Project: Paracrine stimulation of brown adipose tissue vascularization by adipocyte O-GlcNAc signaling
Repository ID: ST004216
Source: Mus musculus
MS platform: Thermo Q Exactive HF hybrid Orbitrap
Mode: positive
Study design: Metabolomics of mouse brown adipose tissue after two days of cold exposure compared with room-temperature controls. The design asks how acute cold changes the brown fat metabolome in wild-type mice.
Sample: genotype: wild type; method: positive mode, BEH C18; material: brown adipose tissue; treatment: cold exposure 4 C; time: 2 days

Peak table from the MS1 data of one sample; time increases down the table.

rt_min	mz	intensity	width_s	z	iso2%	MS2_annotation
0.21	141.9588	5.9e6	2	-	-
0.27	141.9588	5.8e6	4	-	-
0.52	110.0088	4.6e7	2	1	16
0.53	128.0193	3.8e7	3	1	15
0.53	119.0191	8.3e6	3	1	14
0.53	101.0085	6.8e6	2	1	15
0.53	111.0097	6.8e6	3	1	3
0.53	126.1027	5.6e6	2	-	-	C6H12N3+
0.54	128.0194	3.6e7	3	1	16
0.54	112.0870	6.8e6	3	1	-
0.54	151.0354	5.2e6	3	1	15
0.55	130.0864	1.6e7	3	1	-
0.55	86.9929	6.4e6	2	1	19
0.56	126.1028	7.6e6	3	1	-	C6H12N3+
0.57	156.0770	9.0e6	4	-	-	histidine, C6H9N3O2 [M+H]+
0.58	104.1069	5.8e6	2	-	-	C5H14NO+
0.58	258.8994	3.7e7	2	1	15
0.58	226.9517	1.3e7	3	1	1
0.59	122.9247	4.5e7	3	1	15
0.59	274.8733	3.7e7	3	1	21
0.59	242.9255	3.1e7	3	1	8
0.59	190.9122	1.3e7	3	1	16
0.59	290.8473	1.1e7	3	1	26
0.59	410.8483	1.0e7	3	1	20
0.59	90.9768	9.7e6	3	1	-
0.59	394.8743	9.5e6	3	1	14
0.59	478.8360	9.5e6	3	1	20
0.59	326.8867	8.1e6	3	1	14
0.59	342.8607	7.3e6	3	1	22
0.59	462.8620	7.0e6	3	1	13
0.59	106.9507	6.9e6	3	-	-
0.59	494.8102	6.4e6	2	1	26
0.59	426.8222	5.7e6	2	1	26
0.59	174.9383	5.7e6	3	-	-
0.60	206.8862	8.5e6	3	-	-
0.60	213.0751	6.9e6	3	1	8
0.61	105.1105	2.0e7	3	1	-
0.62	175.1192	5.4e7	4	1	-	Arginine, C6H14N4O2 [M+H]+
0.62	203.0529	1.7e7	2	1	-
0.62	185.9600	1.5e7	2	-	-
0.62	219.0268	1.4e7	2	-	-
0.62	90.0551	1.3e7	2	-	-
0.62	169.9860	1.1e7	2	-	-
0.62	201.9340	9.9e6	2	-	-
0.62	296.0659	6.2e6	2	-	-
0.63	104.1071	3.9e8	2	1	-	C5H14NO+
0.63	148.0041	5.5e7	2	1	4
0.63	163.9778	2.4e7	3	1	8
0.63	118.0860	2.0e7	2	-	-
0.63	265.1118	1.9e7	2	1	3
0.63	265.2122	1.6e7	2	-	-
0.63	156.0770	1.2e7	2	1	-	histidine, C6H9N3O2 [M+H]+
0.63	185.0326	1.1e7	2	-	-
0.63	169.0586	1.1e7	2	-	-
0.63	76.0394	7.0e6	3	-	-
0.63	133.0597	5.6e6	2	-	-
0.63	280.0920	5.4e6	3	-	-
0.64	162.1125	1.4e9	3	1	1	C7H16NO3+
0.64	147.0766	1.3e8	3	1	-	Glutamine, C5H10N2O3 [M+H]+
0.64	163.1159	1.1e8	3	1	-
0.64	90.0551	7.0e7	2	1	-
0.64	148.0606	5.3e7	2	1	2	glutamic acid, C5H9NO4 [M+H]+
0.64	120.0657	3.5e7	2	1	7
0.64	184.0736	3.2e7	3	1	-	C7H15KNO2+
0.64	106.0500	2.2e7	3	1	-
0.64	120.1021	2.2e7	3	1	-	C5H14NO2+
0.64	398.0333	9.0e6	3	1	12
0.64	84.0445	7.4e6	2	1	-
0.64	215.0699	7.1e6	3	-	-
0.64	133.0609	6.5e6	3	-	-
0.64	523.0489	6.0e6	3	-	-
0.64	102.0551	5.9e6	2	1	-
0.65	258.1101	7.4e7	3	1	1
0.65	126.0221	7.2e7	4	1	5	C2H7NO3S [M+H]+
0.65	279.1915	2.8e7	3	1	-	C12H27N2O5+
0.65	119.0897	2.4e7	2	1	-
0.65	221.1862	1.9e7	3	1	-
0.65	291.1299	1.8e7	3	1	-
0.65	251.0367	1.3e7	5	1	9
0.65	114.0664	8.9e6	3	1	-
0.65	110.0272	8.9e6	4	-	-
0.65	216.0634	5.4e6	4	1	-
0.65	118.0864	5.6e8	4	1	-
0.65	148.0606	1.2e8	2	1	1	glutamic acid, C5H9NO4 [M+H]+
0.65	134.0449	5.2e7	2	1	1	C4H7NO4 [M+H]+
0.65	146.1178	2.4e7	3	1	-	C7H16NO2+
0.65	237.1810	1.7e7	3	1	-	C10H25N2O4+
0.65	235.1654	1.1e7	2	-	-
0.65	176.1032	8.2e6	3	-	-
0.65	134.1177	8.2e6	2	-	-
0.66	132.0769	7.1e8	2	1	1
0.66	118.0864	4.6e8	3	1	1
0.66	249.1554	2.3e7	2	1	-
0.66	203.1505	1.1e7	2	1	-
0.66	133.0739	8.0e6	2	-	-
0.66	116.0704	7.0e6	3	-	-
0.66	259.0595	5.4e6	4	1	-
0.67	126.0221	7.0e7	5	-	-	C2H7NO3S [M+H]+
0.67	133.0802	3.4e7	3	1	-
0.67	251.1966	1.6e7	3	1	-
0.67	135.1210	1.2e7	2	1	-
0.68	102.1279	6.9e7	3	1	-	C6H16N+
0.68	115.0368	2.1e7	3	1	-
0.68	244.0929	1.5e7	2	1	4
0.68	112.0507	1.3e7	3	-	-
0.68	248.1130	1.1e7	2	1	-
0.68	162.0763	1.0e7	3	1	-
0.68	117.0741	8.6e6	3	1	-
0.68	277.2122	6.7e6	2	1	-
0.68	75.0442	5.4e6	3	-	-
0.69	123.0554	1.7e8	4	1	-
0.69	204.1233	9.4e7	2	1	1	C9H18NO4+
0.69	72.0809	2.9e7	2	1	-
0.69	262.1286	2.4e7	2	1	-
0.69	269.0881	1.6e7	2	1	-
0.69	176.1284	1.2e7	3	1	-
0.69	132.1020	8.8e6	2	-	-
0.69	238.0136	7.2e6	6	1	-
0.69	212.0590	6.5e6	3	1	-
0.69	113.0347	6.2e6	2	-	-
0.71	137.0459	1.5e8	4	1	-
0.71	119.0897	1.2e7	3	-	-
0.72	126.0221	4.7e7	3	-	-	C2H7NO3S [M+H]+
0.72	218.1389	2.8e7	3	1	1
0.72	153.0409	2.4e7	3	-	-
0.72	182.0814	6.3e7	3	1	1	C9H12NO3+
0.72	133.0319	1.4e7	2	1	5	C5H9O2S+
0.72	165.0549	1.0e7	4	1	-
0.72	136.0760	8.5e6	4	1	-
0.73	150.0585	6.7e7	5	1	4	Methionine, C5H11NO2S [M+H]+
0.73	140.0684	9.4e6	4	1	-
0.73	156.0423	5.4e6	5	1	8
0.74	123.0554	1.2e8	3	-	-
0.74	153.0409	2.6e7	3	1	-
0.74	133.0320	1.7e7	4	1	4	C5H9O2S+
0.75	262.1650	5.7e6	4	1	-	CAR 5:0;O, C12H23NO5 [M+H]+
0.78	123.0554	9.9e7	2	-	-
0.78	132.0770	8.6e6	3	-	-
0.80	137.0460	3.7e7	4	-	-
0.80	141.9588	5.2e6	9	1	-
0.84	172.9773	1.2e7	8	1	-
0.87	137.0460	3.2e7	5	-	-
0.88	118.0864	2.3e7	7	-	-
0.90	98.9842	2.4e8	2	1	1
0.90	368.0410	7.5e6	4	1	4
0.90	207.0055	5.8e6	3	1	1	C6H8O6P+
0.91	123.0554	7.6e7	3	1	-
0.91	196.9613	3.1e7	4	-	-
0.91	261.0370	7.1e6	4	1	2
0.92	243.0265	1.0e7	5	1	1	C6H12O8P+
0.93	98.9842	2.8e8	3	1	-
0.95	98.9842	2.0e8	3	-	-
0.95	348.0702	2.2e7	4	1	1
0.95	124.0587	9.3e6	3	-	-
0.99	123.0554	1.7e8	4	1	-
0.99	137.0460	7.9e7	4	1	-
0.99	150.0585	1.9e7	8	-	-	Methionine, C5H11NO2S [M+H]+
0.99	124.0587	1.3e7	3	1	1
0.99	113.0000	6.5e6	2	1	-
0.99	182.0815	5.9e6	9	-	-	C9H12NO3+
1.01	123.0554	1.8e8	3	1	-
1.01	308.0911	1.0e7	3	1	5
1.01	137.0460	8.2e7	3	1	-
1.01	153.0409	1.5e7	4	-	-
1.02	118.0863	5.4e6	3	-	-
1.03	123.0554	9.6e7	2	1	-	C6H7N2O+
1.06	262.1285	5.9e6	4	1	1	CAR 4:1;O2, C11H19NO6 [M+H]+
1.08	153.0408	2.9e7	5	1	-
1.12	182.0814	1.2e7	5	1	-	C9H12NO3+
1.14	137.0460	8.0e6	3	-	-
1.16	130.0500	1.7e7	2	1	1
1.17	182.0814	2.4e7	5	1	1	C9H12NO3+
1.18	130.0501	1.9e7	3	1	1
1.20	132.1021	1.3e7	2	-	-
1.21	86.0965	8.1e6	2	-	-	C5H12N+
1.22	307.0829	2.1e8	3	2	-
1.22	308.0811	1.7e7	3	2	-
1.22	613.1590	1.0e7	3	1	7
1.22	172.9772	9.3e6	27	-	-
1.23	190.0712	5.8e6	4	1	-	N-acetyl-dl-glutamic acid, C7H11NO5 [M+H]+
1.26	132.1020	6.2e7	9	-	-
1.26	86.0965	1.4e7	3	-	-	C5H12N+
1.30	137.0460	1.2e7	8	-	-
1.36	135.1208	2.2e7	3	-	-
1.36	98.9843	9.1e6	6	-	-
1.39	89.1153	6.5e6	3	1	-
1.40	132.1020	1.4e8	2	1	1
1.40	135.1207	4.2e7	4	1	-
1.40	86.0965	2.4e7	3	-	-	C5H12N+
1.41	86.0965	2.9e7	4	-	-	C5H12N+
1.42	132.1019	1.6e8	6	1	1
1.42	89.1153	6.6e6	3	1	-
1.44	86.0965	2.5e7	2	1	-	C5H12N+
1.45	201.0524	1.4e7	10	1	1	C5H14O6P+
1.46	86.0965	3.0e7	4	1	-	C5H12N+
1.46	332.1466	5.5e6	9	1	2
1.47	137.0458	2.4e7	6	-	-
1.51	98.9843	5.9e6	3	-	-
1.51	132.1021	1.2e8	2	1	-
1.51	137.0459	3.5e7	6	-	-
1.51	86.0965	2.4e7	3	-	-	C5H12N+
1.53	132.1020	1.4e8	3	1	-
1.54	349.0541	6.1e7	11	1	-
1.55	86.0965	1.8e7	2	-	-	C5H12N+
1.56	135.1208	3.4e7	6	-	-
1.57	269.0880	7.5e6	5	-	-	C10H12N4O5 [M+H]+
1.58	132.1020	1.2e8	3	-	-
1.59	86.0965	1.9e7	3	1	-	C5H12N+
1.59	89.1153	5.8e6	10	-	-
1.61	135.1209	3.5e7	5	1	1
1.61	86.0965	1.9e7	2	1	-	C5H12N+
1.63	132.1020	1.3e8	2	1	-
1.64	86.0966	2.0e7	3	-	-	C5H12N+
1.66	137.0459	4.3e7	9	-	-
1.67	132.1021	1.0e8	3	-	-
1.72	141.9588	6.0e6	4	-	-
1.73	137.0459	5.3e7	6	1	-
1.73	269.0881	1.7e7	11	1	1
1.85	141.9588	5.4e6	7	-	-
1.99	172.9772	1.1e7	43	1	1
2.31	141.9588	5.4e6	8	-	-
2.50	163.9768	6.5e6	21	-	-
2.51	166.0864	3.9e7	2	1	-	C9H12NO2+
2.55	120.0809	6.9e7	2	1	-	C8H10N+
2.55	172.9772	9.1e6	3	-	-
2.56	167.0896	2.2e7	3	-	-
2.61	103.0543	8.5e6	5	-	-
2.62	128.1077	4.3e7	6	1	-
2.63	166.0863	3.5e8	7	1	-	C9H12NO2+
2.63	175.1165	1.6e8	7	1	-
2.63	120.0809	1.2e8	6	1	-	C8H10N+
2.63	174.1134	1.3e7	7	-	-
2.63	121.0842	1.1e7	6	1	-
2.64	103.0543	8.2e6	4	1	-
2.64	128.1077	4.3e7	3	-	-
2.65	141.9588	5.8e6	11	1	-
2.69	141.9588	5.3e6	6	-	-
3.02	141.9588	5.3e6	3	-	-
3.03	220.1180	4.5e7	4	1	1	pantothenic acid, C9H17NO5 [M+H]+
3.16	384.1149	1.6e7	3	1	2	S-N6-succinyladenosine, C14H17N5O8 [M+H]+
3.21	211.1319	1.5e7	2	-	-
3.22	209.1226	1.2e7	2	-	-
3.23	193.1018	3.6e7	3	1	1
3.24	210.1284	2.8e8	3	1	1
3.24	192.0958	8.5e7	3	-	-
3.24	209.1225	2.2e7	3	-	-
3.24	191.0897	2.0e7	3	1	2
3.26	205.0973	8.6e7	2	1	1	C11H13N2O2+
3.27	188.0708	6.8e7	3	1	1
3.29	163.9768	1.2e7	59	-	-
3.29	141.9588	6.1e6	12	-	-
3.29	172.9772	5.7e6	31	-	-
3.58	163.9768	1.1e7	5	-	-
3.67	130.1592	5.6e6	3	1	-
3.69	115.0755	5.5e6	2	1	-	C6H11O2+
3.83	163.9768	1.2e7	37	-	-
3.90	172.0065	1.4e7	4	1	5
4.24	163.9768	1.2e7	54	-	-
4.31	457.2660	8.2e6	4	1	3	C21H37N4O7+
4.34	149.0236	5.7e6	4	1	-
4.37	149.0235	5.9e6	5	1	1
4.93	262.0744	9.7e6	4	1	5	C10H16NO5S+
5.36	109.1013	1.2e8	3	1	-	C8H13+
5.37	109.1013	1.3e8	3	1	-	C8H13+
5.37	167.1044	5.8e7	3	1	-
5.37	110.1046	1.2e7	3	1	-
5.37	145.1225	9.9e6	3	1	-
5.38	127.1119	2.4e7	2	1	-	C8H15O+
5.38	163.9768	9.1e6	30	-	-
5.55	218.2116	6.9e6	3	1	-
5.70	163.0607	1.0e7	8	1	7
6.12	139.1118	1.1e7	2	1	-	Isophorone, C9H14O [M+H]+
6.13	163.9767	6.9e6	33	-	-
6.14	139.1119	1.6e7	2	1	-	Isophorone, C9H14O [M+H]+
6.32	264.2321	8.6e6	3	1	1	C17H30NO+
6.49	183.1357	2.1e7	4	1	-
6.71	84.9598	5.5e6	3	-	-
6.75	246.2427	8.6e6	3	1	1	C14H32NO2+
6.77	135.0805	6.3e6	2	1	-	C9H11O+
6.83	261.1096	5.4e6	4	1	-
6.85	84.9598	5.3e6	3	-	-
6.96	84.9598	5.6e6	3	-	-
7.01	84.9597	5.5e6	2	-	-
7.04	84.9598	5.4e6	2	-	-
7.10	84.9597	5.6e6	5	-	-
7.11	158.1540	7.0e6	3	1	-	C9H20NO+
7.13	244.1906	5.5e6	4	1	-	C13H26NO3+
7.15	84.9597	5.7e6	3	-	-
7.19	228.1958	1.3e7	4	1	-
7.20	84.9598	5.6e6	5	-	-
7.25	84.9597	5.4e6	2	-	-
7.36	387.1799	9.8e7	3	1	3	C22H27O6+
7.36	404.2066	5.0e7	3	1	3	C22H30NO6+
7.36	409.1619	2.6e7	4	1	3
7.36	135.0806	2.3e7	2	1	-	C9H11O+
7.36	432.2380	7.5e6	4	1	4	C24H34NO6+
7.36	267.1226	6.7e6	3	1	-	C14H19O5+
7.36	790.3793	6.0e6	2	1	16
7.36	105.0700	5.6e6	3	1	-
7.38	84.9598	5.7e6	7	-	-
7.55	84.9598	6.5e6	6	-	-
7.55	141.9589	5.4e6	9	-	-
7.56	274.2741	4.3e8	3	1	1
7.58	318.3004	1.5e7	3	1	-
7.59	311.1853	1.1e7	3	1	-	C17H27O5+
7.59	300.1992	6.1e6	3	1	4	C16H30NO2S+
7.65	230.2477	1.4e7	3	1	1
7.65	84.9597	5.8e6	7	-	-
7.72	186.2217	1.0e7	4	1	1	C12H28N+
7.73	272.2581	5.3e7	2	1	1
7.75	195.1017	1.1e7	3	1	-
7.75	84.9597	5.9e6	4	-	-
7.79	84.9597	6.3e6	8	-	-
7.80	258.2425	4.8e7	4	1	1
7.80	141.9587	5.5e6	45	-	-
7.89	415.2110	7.3e7	3	1	4
7.89	432.2377	4.0e7	3	1	4
7.89	437.1931	2.2e7	4	1	4
7.89	149.0961	1.4e7	3	1	-	C10H13O+
7.89	460.2692	7.5e6	4	1	4	C26H38NO6+
7.89	236.0880	5.3e6	3	2	-
7.90	172.1696	2.9e7	3	1	-	C10H22NO+
7.92	302.2145	6.7e6	3	1	4	C16H32NO2S+
7.98	228.1958	9.4e6	4	1	-
8.08	279.1016	2.6e7	3	1	2	C18H15O3+
8.08	325.1434	1.4e7	3	1	2	C20H21O4+
8.08	347.1253	1.1e7	3	1	2
8.09	415.2117	9.3e6	3	1	3
8.09	437.1936	5.2e6	5	1	4
8.14	302.3052	3.0e7	3	1	2
8.14	79.5592	6.2e6	3	-	-
8.14	229.1411	5.3e6	23	-	-
8.15	318.2414	7.4e8	3	1	2
8.15	340.2235	1.1e8	3	1	2
8.15	317.2386	1.1e7	3	-	-
8.15	635.4765	8.3e6	2	1	7
8.15	363.2995	5.7e6	3	1	-
8.20	84.9598	6.3e6	8	-	-
8.21	73.0649	6.4e6	11	-	-
8.23	116.9860	5.2e6	5	-	-
8.24	241.1775	1.3e7	3	1	-
8.24	73.0649	1.0e7	3	-	-
8.24	183.1358	8.1e6	3	1	-
8.28	235.1693	1.6e7	3	1	-	C15H23O2+
8.28	415.2114	5.4e6	3	1	4
8.29	277.1797	6.9e6	3	1	-
8.29	73.0649	5.9e6	3	-	-
8.32	186.1855	8.9e6	2	1	-
8.33	84.9598	6.2e6	6	-	-
8.34	296.2218	7.1e6	3	1	-
8.36	249.1849	6.0e6	3	1	-	C16H25O2+
8.40	163.0754	1.0e7	2	-	-	C10H11O2+
8.42	84.9598	6.2e6	7	-	-
8.43	163.0755	2.7e7	3	1	-	C10H11O2+
8.43	365.1357	1.9e7	4	1	2
8.43	343.1538	1.0e7	3	1	2	C20H23O5+
8.46	191.0857	8.1e6	3	1	-
8.53	116.9861	6.0e6	11	-	-
8.54	279.1591	6.6e7	3	1	-	C16H23O4+
8.54	337.2348	4.1e7	3	1	2
8.54	149.0236	3.6e7	2	-	-
8.54	332.2795	3.4e7	3	1	2	C18H38NO4+
8.54	315.2529	2.4e7	3	1	2
8.54	279.2318	2.2e7	3	1	1
8.54	297.2424	1.9e7	3	1	2	C18H33O3+
8.56	330.3366	1.7e7	3	1	2	C20H44NO2+
8.56	73.0649	9.4e6	8	-	-
8.60	279.1591	9.0e7	3	1	1
8.60	149.0236	7.2e7	3	1	1
8.60	301.1410	4.5e7	3	1	1
8.60	205.0863	1.9e7	3	1	-	C12H13O3+
8.60	424.3424	7.4e6	3	1	3	C25H46NO4+
8.60	141.9588	5.4e6	49	-	-
8.62	280.2635	8.9e6	5	1	2
8.62	87.0806	7.8e6	11	-	-
8.62	229.1412	5.6e6	15	-	-
8.62	320.2560	5.3e6	5	1	-	C18H35NNaO2+
8.63	73.0649	9.9e6	5	-	-
8.63	84.9598	6.8e6	11	-	-
8.68	200.2012	5.0e7	3	1	-
8.68	222.1830	8.0e6	3	1	-
8.69	296.2583	2.1e7	5	1	2	C18H34NO2+
8.69	318.2403	9.9e6	5	1	2	C18H33NNaO2+
8.70	73.0649	1.0e7	3	-	-
8.75	280.2634	1.0e7	4	1	2
8.77	84.9598	6.7e6	4	-	-
8.81	73.0649	1.3e7	6	-	-
8.82	310.2376	5.2e6	3	1	-
8.85	279.2317	1.7e7	3	1	2	C18H31O2+
8.85	87.0806	1.3e7	13	-	-
8.87	73.0649	1.2e7	3	-	-
8.87	87.0806	1.1e7	2	-	-
8.88	309.2035	8.0e6	3	1	-
8.88	199.1695	7.0e6	3	1	-	C12H23O2+
8.88	358.3678	6.5e6	3	1	2	C22H48NO2+
8.93	73.0649	1.3e7	5	-	-
8.98	75.0442	6.2e6	13	-	-
9.00	303.2318	1.1e7	2	1	2
9.00	75.0442	6.5e6	3	-	-
9.00	116.9860	5.9e6	17	-	-
